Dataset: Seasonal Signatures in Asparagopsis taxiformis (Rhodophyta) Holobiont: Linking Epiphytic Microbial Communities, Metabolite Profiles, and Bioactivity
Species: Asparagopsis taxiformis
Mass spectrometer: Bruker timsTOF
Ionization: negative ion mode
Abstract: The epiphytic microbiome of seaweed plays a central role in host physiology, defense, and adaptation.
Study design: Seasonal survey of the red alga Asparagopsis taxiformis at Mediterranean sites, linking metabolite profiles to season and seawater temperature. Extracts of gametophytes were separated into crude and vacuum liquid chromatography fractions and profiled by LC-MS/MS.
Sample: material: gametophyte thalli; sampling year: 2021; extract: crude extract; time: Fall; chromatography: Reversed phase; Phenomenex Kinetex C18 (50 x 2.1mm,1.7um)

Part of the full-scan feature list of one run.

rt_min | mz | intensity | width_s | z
5.26 | 458.632 | 2.6e3 | 16 | -
5.26 | 127.004 | 2.3e3 | 7 | -
5.26 | 456.630 | 1.6e3 | 7 | -
5.28 | 508.572 | 4.0e3 | 8 | -
5.28 | 261.060 | 3.5e3 | 26 | -
5.28 | 332.718 | 2.9e3 | 39 | -
5.28 | 462.669 | 2.1e3 | 5 | -
5.30 | 406.633 | 3.9e3 | 8 | -
5.30 | 408.631 | 3.5e3 | 7 | -
5.30 | 404.635 | 2.3e3 | 7 | -
5.30 | 478.618 | 2.0e3 | 5 | -
5.30 | 315.135 | 1.9e3 | 9 | -
5.30 | 301.052 | 1.8e3 | 19 | -
5.30 | 286.740 | 1.5e3 | 6 | -
5.30 | 598.558 | 1.5e3 | 6 | -
5.32 | 333.146 | 2.3e3 | 12 | -
5.36 | 240.079 | 3.7e3 | 25 | -
5.36 | 456.590 | 3.7e3 | 8 | -
5.36 | 462.584 | 3.2e3 | 8 | -
5.38 | 452.640 | 4.0e3 | 6 | -
5.38 | 536.547 | 2.8e3 | 7 | -
5.38 | 221.067 | 2.7e3 | 30 | -
5.38 | 331.130 | 1.8e3 | 9 | -
5.40 | 542.541 | 2.9e3 | 7 | -
5.42 | 498.126 | 3.1e3 | 7 | -
5.42 | 546.111 | 2.9e3 | 7 | -
5.44 | 500.124 | 3.1e3 | 7 | -
5.46 | 312.768 | 3.7e3 | 9 | -
5.46 | 355.150 | 3.0e3 | 5 | -
5.53 | 343.249 | 3.3e3 | 12 | -
5.53 | 202.051 | 1.8e3 | 5 | -
5.55 | 154.026 | 2.6e3 | 7 | -
5.57 | 201.026 | 1.2e3 | 8 | -
5.59 | 442.678 | 1.9e3 | 4 | -
5.62 | 686.498 | 2.6e3 | 6 | -
5.62 | 692.492 | 2.3e3 | 8 | -
5.62 | 226.831 | 1.4e3 | 33 | -
5.64 | 221.085 | 3.8e3 | 11 | -
5.64 | 359.991 | 2.0e3 | 4 | -
5.66 | 357.993 | 1.8e3 | 4 | -
5.66 | 288.885 | 1.2e3 | 14 | -
5.67 | 368.677 | 2.0e3 | 50 | -
5.67 | 736.481 | 1.6e3 | 5 | -
5.69 | 418.714 | 1.6e3 | 5 | -
5.69 | 144.965 | 1.6e3 | 51 | -
5.69 | 136.878 | 1.1e3 | 11 | -
5.71 | 444.640 | 3.7e3 | 7 | -
5.72 | 446.638 | 2.4e3 | 6 | -
5.72 | 442.641 | 2.3e3 | 6 | -
5.72 | 416.842 | 1.3e3 | 8 | -
5.76 | 652.510 | 3.8e3 | 6 | -
5.76 | 656.506 | 3.5e3 | 6 | -
5.76 | 538.582 | 1.4e3 | 4 | -
5.76 | 718.314 | 1.2e3 | 10 | -
5.78 | 540.579 | 2.2e3 | 4 | -
5.79 | 228.813 | 3.5e3 | 130 | -
5.79 | 380.943 | 2.4e3 | 7 | -
5.79 | 610.559 | 2.3e3 | 9 | -
5.79 | 608.561 | 2.0e3 | 8 | -
5.79 | 376.669 | 1.8e3 | 42 | -
5.79 | 161.100 | 1.5e3 | 28 | -
5.79 | 612.555 | 1.3e3 | 4 | -
5.81 | 468.658 | 2.6e3 | 5 | -
5.81 | 253.031 | 1.7e3 | 4 | -
5.83 | 431.048 | 3.6e3 | 6 | -
5.86 | 678.466 | 2.8e3 | 8 | -
5.88 | 768.404 | 3.7e3 | 7 | -
5.88 | 716.422 | 2.0e3 | 5 | -
5.88 | 726.413 | 1.8e3 | 4 | -
5.88 | 218.831 | 1.6e3 | 6 | -
5.88 | 506.832 | 1.3e3 | 14 | -
5.88 | 214.835 | 1.1e3 | 4 | -
5.90 | 676.469 | 3.8e3 | 7 | -
5.90 | 766.405 | 3.2e3 | 6 | -
5.90 | 770.402 | 2.3e3 | 5 | -
5.90 | 674.471 | 2.0e3 | 7 | -
5.90 | 680.465 | 1.4e3 | 7 | -
5.91 | 100.986 | 2.3e3 | 77 | -
5.93 | 312.823 | 1.5e3 | 68 | -
5.93 | 235.101 | 1.3e3 | 4 | -
5.95 | 310.878 | 1.7e3 | 73 | -
5.95 | 473.871 | 1.4e3 | 4 | -
5.96 | 372.714 | 1.8e3 | 43 | -
5.98 | 167.108 | 1.8e3 | 4 | -
6.00 | 230.811 | 3.1e3 | 135 | -
6.03 | 376.709 | 2.3e3 | 62 | -
6.03 | 255.161 | 1.9e3 | 8 | -
6.07 | 166.958 | 1.8e3 | 36 | -
6.07 | 284.742 | 1.8e3 | 7 | -
6.11 | 227.129 | 3.1e3 | 6 | -
6.11 | 286.740 | 2.6e3 | 20 | -
6.11 | 162.960 | 2.2e3 | 199 | -
6.11 | 250.754 | 2.2e3 | 5 | -
6.11 | 252.752 | 1.9e3 | 6 | -
6.11 | 103.004 | 1.8e3 | 6 | -
6.11 | 244.906 | 1.8e3 | 83 | -
6.11 | 544.097 | 1.7e3 | 5 | -
6.11 | 248.815 | 1.4e3 | 9 | -
6.13 | 211.171 | 2.9e3 | 5 | -
6.13 | 209.155 | 1.8e3 | 7 | -
6.15 | 732.940 | 3.7e3 | 11 | -
6.15 | 412.668 | 3.7e3 | 6 | -
6.15 | 568.507 | 3.5e3 | 10 | -
6.15 | 374.711 | 3.5e3 | 47 | -
6.15 | 242.790 | 1.5e3 | 12 | -
6.17 | 382.959 | 2.0e3 | 5 | -
6.19 | 312.914 | 3.4e3 | 101 | -
6.20 | 292.765 | 1.9e3 | 54 | -
6.22 | 320.742 | 3.4e3 | 5 | -
6.22 | 576.499 | 2.8e3 | 10 | -
6.22 | 318.743 | 2.6e3 | 5 | -
6.22 | 440.861 | 1.9e3 | 71 | -
6.25 | 294.762 | 1.5e3 | 44 | -
6.25 | 638.988 | 1.4e3 | 10 | -
6.25 | 255.233 | 1.2e3 | 20 | -
6.27 | 153.129 | 3.9e3 | 6 | -
6.27 | 197.119 | 2.2e3 | 6 | -
6.29 | 624.498 | 2.6e3 | 6 | -
6.31 | 269.213 | 3.9e3 | 10 | -
6.31 | 520.553 | 2.3e3 | 4 | -
6.31 | 622.500 | 2.0e3 | 4 | -
6.31 | 626.496 | 1.9e3 | 4 | -
6.31 | 184.864 | 1.8e3 | 88 | -
6.31 | 506.832 | 1.1e3 | 12 | -
6.33 | 524.549 | 3.9e3 | 6 | -
6.33 | 522.551 | 3.9e3 | 5 | -
6.33 | 456.640 | 2.5e3 | 4 | -
6.33 | 252.752 | 2.2e3 | 6 | -
6.33 | 250.754 | 2.0e3 | 9 | -
6.33 | 350.871 | 1.9e3 | 60 | -
6.33 | 458.638 | 1.9e3 | 4 | -
6.33 | 526.547 | 1.7e3 | 4 | -
6.35 | 239.060 | 4.0e3 | 6 | -
6.35 | 670.589 | 2.9e3 | 5 | -
6.35 | 259.192 | 1.8e3 | 40 | -
6.35 | 312.823 | 1.6e3 | 30 | -
6.35 | 144.965 | 1.5e3 | 30 | -
6.36 | 140.978 | 2.9e3 | 150 | -
6.36 | 664.595 | 2.0e3 | 4 | -
6.40 | 204.913 | 2.5e3 | 165 | -
6.42 | 210.888 | 1.4e3 | 9 | -
6.48 | 267.197 | 2.0e3 | 9 | -
6.50 | 669.317 | 3.5e3 | 5 | -
6.50 | 764.485 | 2.8e3 | 5 | -
6.50 | 766.483 | 2.2e3 | 4 | -
6.50 | 762.488 | 1.7e3 | 4 | -
6.50 | 226.831 | 1.4e3 | 5 | -
6.52 | 242.790 | 1.2e3 | 9 | -
6.54 | 416.846 | 2.2e3 | 9 | -
6.55 | 271.228 | 2.3e3 | 12 | -
6.61 | 527.254 | 2.7e3 | 9 | -
6.63 | 622.993 | 3.3e3 | 8 | -
6.63 | 589.032 | 3.3e3 | 11 | -
6.63 | 465.092 | 2.7e3 | 9 | -
6.63 | 766.900 | 2.0e3 | 9 | -
6.65 | 380.716 | 3.9e3 | 11 | -
6.65 | 378.720 | 3.7e3 | 6 | -
6.65 | 385.166 | 3.4e3 | 7 | -
6.65 | 467.090 | 3.0e3 | 10 | -
6.65 | 421.142 | 2.6e3 | 6 | -
6.65 | 300.810 | 2.2e3 | 7 | -
6.65 | 350.233 | 1.6e3 | 8 | -
6.65 | 894.811 | 1.4e3 | 6 | -
6.65 | 181.134 | 1.3e3 | 9 | -
6.67 | 540.570 | 4.0e3 | 6 | -
6.67 | 367.216 | 4.0e3 | 8 | -
6.67 | 334.206 | 3.5e3 | 5 | -
6.67 | 124.924 | 3.2e3 | 10 | -
6.67 | 126.922 | 3.2e3 | 11 | -
6.67 | 214.835 | 1.6e3 | 11 | -
6.70 | 442.678 | 3.3e3 | 5 | -
6.74 | 214.894 | 3.8e3 | 6 | -
6.74 | 295.228 | 1.9e3 | 5 | -
6.74 | 263.133 | 1.7e3 | 6 | -
6.75 | 212.896 | 2.3e3 | 6 | -
6.77 | 286.740 | 1.5e3 | 7 | -
6.81 | 591.048 | 2.4e3 | 15 | -
6.81 | 767.407 | 1.8e3 | 5 | -
6.83 | 395.244 | 2.9e3 | 6 | -
6.87 | 702.918 | 2.9e3 | 9 | -
6.87 | 704.916 | 2.5e3 | 12 | -
6.89 | 170.845 | 1.1e3 | 9 | -
6.91 | 286.839 | 3.9e3 | 6 | -
6.91 | 258.844 | 1.9e3 | 8 | -
6.91 | 351.162 | 1.6e3 | 6 | -
6.93 | 342.265 | 1.6e3 | 5 | -
6.97 | 497.096 | 1.9e3 | 12 | -
7.02 | 705.213 | 2.3e3 | 6 | -
7.02 | 515.783 | 1.5e3 | 11 | -
7.04 | 419.107 | 2.7e3 | 5 | -
7.09 | 274.181 | 2.3e3 | 11 | -
7.11 | 832.828 | 3.5e3 | 14 | -
7.11 | 721.306 | 2.7e3 | 6 | -
7.11 | 830.830 | 2.7e3 | 12 | -
7.13 | 531.318 | 1.9e3 | 7 | -
7.13 | 182.825 | 1.8e3 | 15 | -
7.13 | 794.855 | 1.4e3 | 5 | -
7.17 | 936.225 | 3.7e3 | 6 | -
7.17 | 940.221 | 2.9e3 | 5 | -
7.17 | 934.226 | 2.9e3 | 6 | -
